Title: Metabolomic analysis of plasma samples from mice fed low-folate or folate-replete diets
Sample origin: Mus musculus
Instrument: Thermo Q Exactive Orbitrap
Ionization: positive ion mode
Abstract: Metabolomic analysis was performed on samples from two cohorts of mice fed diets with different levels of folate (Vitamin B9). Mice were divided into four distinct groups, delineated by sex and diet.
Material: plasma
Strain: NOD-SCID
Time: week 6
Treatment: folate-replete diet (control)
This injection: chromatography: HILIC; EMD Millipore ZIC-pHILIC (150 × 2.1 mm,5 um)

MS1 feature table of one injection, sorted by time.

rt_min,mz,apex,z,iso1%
11.45,755.798,6.1e5,-,-
11.45,901.721,5.3e5,-,-
11.45,255.164,3.3e5,-,-
11.45,776.239,3.2e5,-,-
11.45,774.119,2.7e5,-,-
11.47,735.801,5.9e5,-,-
11.49,734.568,4.7e5,-,-
11.49,847.039,3.2e5,-,-
11.51,221.149,5.8e5,-,-
11.51,735.567,4.6e5,-,-
11.53,798.257,3.4e5,-,-
11.55,716.883,4.1e5,-,-
11.55,308.090,2.5e5,-,-
11.55,298.052,2.4e5,-,-
11.57,430.098,1.1e6,1,40
11.57,798.724,5.3e5,-,-
11.57,798.813,4.1e5,-,-
11.57,717.037,4.0e5,-,-
11.57,835.601,3.5e5,-,-
11.57,176.961,2.0e5,-,-
11.59,112.087,4.8e5,-,-
11.59,164.128,3.3e5,-,-
11.59,173.153,2.1e5,-,-
11.59,434.105,2.1e5,-,-
11.59,212.106,1.8e5,-,-
11.61,262.139,4.3e5,-,-
11.61,755.769,3.9e5,-,-
11.63,776.650,6.0e5,-,-
11.63,277.102,4.5e5,-,-
11.65,735.830,5.8e5,-,-
11.65,822.039,2.9e5,-,-
11.65,290.146,2.9e5,-,-
11.65,822.246,2.7e5,-,-
11.65,814.627,1.9e5,-,-
11.67,753.117,2.9e5,-,-
11.69,164.930,2.1e5,-,-
11.69,392.055,2.0e5,-,-
11.71,735.775,4.0e5,-,-
11.73,755.635,3.7e5,-,-
11.73,822.190,2.5e5,-,-
